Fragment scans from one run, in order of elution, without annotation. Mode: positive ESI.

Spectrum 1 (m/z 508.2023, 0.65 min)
strong (>30%): 120.0792 166.0849 347.0946 329.0822
medium (5-30%): 167.0882 210.0511 121.0826 348.1003 149.0621

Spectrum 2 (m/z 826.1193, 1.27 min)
strong (>30%): 622.0286 188.0700
medium (5-30%): 623.0316 205.0969
weak (<5%): 203.0517 203.1382 189.0746 146.0588 644.0118 624.0351 206.0992 249.0637

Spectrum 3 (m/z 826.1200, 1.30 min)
strong (>30%): 622.0281 188.0700
medium (5-30%): 623.0315 205.0973
weak (<5%): 189.0737 203.1387 624.0295 203.0527 249.0601 206.0960 146.0588 644.0045 540.0033

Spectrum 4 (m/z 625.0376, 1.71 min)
strong (>30%): 622.0287
medium (5-30%): 623.0320 540.0057
weak (<5%): 477.9891 558.0176 393.9698 475.9956 455.9868 541.0095 413.9773 415.9741 331.9531 351.9603

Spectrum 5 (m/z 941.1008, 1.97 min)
strong (>30%): 320.0792 644.0086
medium (5-30%): 321.0807 645.0040 135.0013 322.0749

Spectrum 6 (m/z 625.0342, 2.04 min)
strong (>30%): 622.0287
medium (5-30%): 623.0320 540.0063
weak (<5%): 477.9892 558.0162 393.9708 475.9935 455.9860 413.9786 415.9723 331.9536 541.0073

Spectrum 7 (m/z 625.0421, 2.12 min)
strong (>30%): 622.0288
medium (5-30%): 623.0311 540.0060
weak (<5%): 477.9900 558.0173 393.9714 475.9926 455.9864 415.9722 541.0090 413.9768 331.9543

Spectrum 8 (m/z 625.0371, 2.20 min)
strong (>30%): 622.0290
medium (5-30%): 623.0313 540.0057
weak (<5%): 477.9888 558.0171 475.9948 393.9708 455.9878 413.9779 541.0094 415.9731 331.9539

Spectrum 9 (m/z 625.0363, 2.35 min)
strong (>30%): 622.0289
medium (5-30%): 623.0320 540.0065
weak (<5%): 477.9885 558.0173 475.9942 393.9701 455.9864 413.9772 415.9714 541.0075 351.9587 331.9528

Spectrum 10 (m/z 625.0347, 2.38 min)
strong (>30%): 622.0287
medium (5-30%): 623.0320 540.0057
weak (<5%): 477.9886 558.0164 393.9704 475.9938 455.9874 541.0062 413.9758 415.9715 331.9533

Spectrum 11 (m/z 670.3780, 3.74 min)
strong (>30%): 458.2246 622.0292
medium (5-30%): 459.2280 254.1486 155.0805 369.1773 623.0349 226.1568 205.0831 571.3049
weak (<5%): 370.1805 361.1724 304.1549 387.1850 255.1513 367.2336 668.3785 213.1255 226.1106 540.0048 135.0019 132.9825 466.2971

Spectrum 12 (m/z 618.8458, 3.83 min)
strong (>30%): 540.0061 477.9898 558.0160
medium (5-30%): 393.9696 475.9953 455.9871 331.9550 413.9767 415.9727 351.9610 541.0097 289.9428 413.2403
weak (<5%): 395.9688 125.9906 291.9367 457.9862 269.9370 274.9351 353.9553 478.9839 391.9741 311.9470 602.0227 373.9633 333.9495 559.0175 329.9567 416.9615 336.9477 352.9428 349.9645 290.9264 248.9800 371.9641 204.9746

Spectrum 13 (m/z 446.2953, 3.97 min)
strong (>30%): 287.0555
medium (5-30%): 288.0591
weak (<5%): 103.0736 135.0004 86.0943 133.0862 129.1016 285.1952 89.0609 214.1551

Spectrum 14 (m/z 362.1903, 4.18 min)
strong (>30%): 362.1919 203.0479
medium (5-30%): 156.0777

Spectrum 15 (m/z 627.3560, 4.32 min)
strong (>30%): 624.0324 627.3533
medium (5-30%): 625.0408 542.0182 480.0033
weak (<5%): 183.1480 623.0341 560.0164 541.0095 171.1097 459.9849

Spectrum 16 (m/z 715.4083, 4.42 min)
strong (>30%): 715.4080
weak (<5%): 523.1476 622.0236 135.0052

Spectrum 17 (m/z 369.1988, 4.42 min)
strong (>30%): 369.1976 120.9733 162.1278
medium (5-30%): 103.0747 247.9397 276.9391

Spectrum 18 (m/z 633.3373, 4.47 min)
strong (>30%): 633.3360
medium (5-30%): 630.3316
weak (<5%): 630.8267 396.9068 133.0842

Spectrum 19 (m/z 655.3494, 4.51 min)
strong (>30%): 655.3520
medium (5-30%): 652.3366 652.8499
weak (<5%): 349.1810 481.2562 87.0426

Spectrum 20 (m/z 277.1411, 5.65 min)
strong (>30%): 201.0451
medium (5-30%): 219.0551 173.0496 202.0488 171.0356 277.1410

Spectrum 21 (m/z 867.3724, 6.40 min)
strong (>30%): 453.1673
medium (5-30%): 454.1714 455.1705
weak (<5%): 437.1978 456.1688

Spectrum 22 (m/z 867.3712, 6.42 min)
strong (>30%): 453.1677
medium (5-30%): 454.1711 437.1936 135.0022 455.1720 438.2028 155.0694

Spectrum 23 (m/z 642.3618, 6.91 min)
strong (>30%): 339.2891
medium (5-30%): 340.2930 220.0358 188.0904
weak (<5%): 268.0573 286.0674 135.1164 341.2933 265.2546 304.0756 95.0838 206.1029 250.0477 483.2408 97.1001 283.0204 465.2378 152.0703 221.0385 111.1187 109.1037 573.2688 121.0983 265.0091 558.3104

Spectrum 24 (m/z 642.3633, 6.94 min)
strong (>30%): 339.2891
medium (5-30%): 340.2937 220.0361
weak (<5%): 188.0935 184.0696 363.2843 97.1004 122.0608 149.1314 313.2742 104.1029 459.2518

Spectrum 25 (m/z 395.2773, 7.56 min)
strong (>30%): 395.2750
medium (5-30%): 393.3449
weak (<5%): 293.2979 361.3061 360.3035 379.3172 184.0716

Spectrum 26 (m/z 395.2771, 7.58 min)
strong (>30%): 395.2763
medium (5-30%): 393.3482 361.2949 293.2955 95.0868

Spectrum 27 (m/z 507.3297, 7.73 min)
strong (>30%): 507.3288 367.3202
medium (5-30%): 368.3221 336.3240 184.0735

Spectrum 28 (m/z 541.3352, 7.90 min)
strong (>30%): 541.3337
medium (5-30%): 185.0408 379.2828 184.0726
weak (<5%): 380.2851 124.9983 295.1471

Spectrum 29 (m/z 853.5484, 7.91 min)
strong (>30%): 853.5500
medium (5-30%): 184.0725 671.5959
weak (<5%): 851.5851 850.5974

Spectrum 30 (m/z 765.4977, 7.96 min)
strong (>30%): 765.4974
medium (5-30%): 184.0732
weak (<5%): 185.0749

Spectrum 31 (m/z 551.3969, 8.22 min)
strong (>30%): 337.2090 509.2816 319.1930 197.1197 377.2664
medium (5-30%): 298.3505 510.2824 338.2078 374.2570 109.1006 80.9457

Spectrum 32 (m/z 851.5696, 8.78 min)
strong (>30%): 851.5689
medium (5-30%): 184.0730 671.6032
weak (<5%): 599.5102

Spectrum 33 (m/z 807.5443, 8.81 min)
strong (>30%): 807.5464 184.0739
medium (5-30%): 146.9813 751.5253 627.5294 749.5168 625.5309
weak (<5%): 629.4770 804.5362 185.0771 455.3429 86.0977 603.5393 753.4642 627.4666 605.5555 752.5167 213.0554

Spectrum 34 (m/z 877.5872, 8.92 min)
strong (>30%): 877.5875
medium (5-30%): 184.0739 207.9976
weak (<5%): 625.5139 810.5740

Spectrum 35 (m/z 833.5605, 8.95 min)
strong (>30%): 184.0732 833.5616
medium (5-30%): 830.5945 830.5411 653.4727 301.2117 185.0747 651.4540 771.5209 777.4678 181.0850 146.9845 251.1289 647.5296 831.5350 655.5027 779.4869 830.4202 439.3500

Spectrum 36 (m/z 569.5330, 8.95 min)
strong (>30%): 569.5338
medium (5-30%): 551.5239 552.5276 99.0613 117.0350 117.0726 566.6207
weak (<5%): 317.2490 123.0402 131.0873 313.2948 331.3018 237.1102 299.2414 143.0879 209.0813 113.0790 295.2770 215.1288 129.0724 567.3118 89.0409 567.6235 140.0665 311.3154 314.2963 197.0780 283.2789 309.1325 553.5316 296.2875 102.0409 554.5399 251.1236 318.2493 207.1013

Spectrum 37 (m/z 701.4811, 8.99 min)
strong (>30%): 701.4831
medium (5-30%): 184.0722
weak (<5%): 181.0869 123.0393 121.1038

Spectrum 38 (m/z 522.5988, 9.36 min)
strong (>30%): 522.5964
medium (5-30%): 184.0736 479.2758
weak (<5%): 298.3459

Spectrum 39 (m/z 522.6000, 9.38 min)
strong (>30%): 522.5984
medium (5-30%): 184.0764
weak (<5%): 91.0520 298.3442 253.1035

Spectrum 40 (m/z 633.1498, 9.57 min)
strong (>30%): 633.1490
medium (5-30%): 357.0657 355.0694 356.0690
weak (<5%): 223.0641 358.0700 225.0592 631.4431 264.2680 372.1030 281.0481 184.8906 73.0448 186.0760 311.2964 431.0917 374.0941 285.0047 286.0095 371.1007 226.0444 283.2600 361.0281 207.0287 299.0609 283.0475 183.0600 224.0633 287.0053

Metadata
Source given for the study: food metagenome
Acquired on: maXis
Preparation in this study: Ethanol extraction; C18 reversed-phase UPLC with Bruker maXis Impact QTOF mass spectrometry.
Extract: ethanol
Method: C18 RP-UPLC, Bruker maXis Impact QTOF
Material: food
Title: ONR - Human Diet - QTOF
Keywords: food
Repository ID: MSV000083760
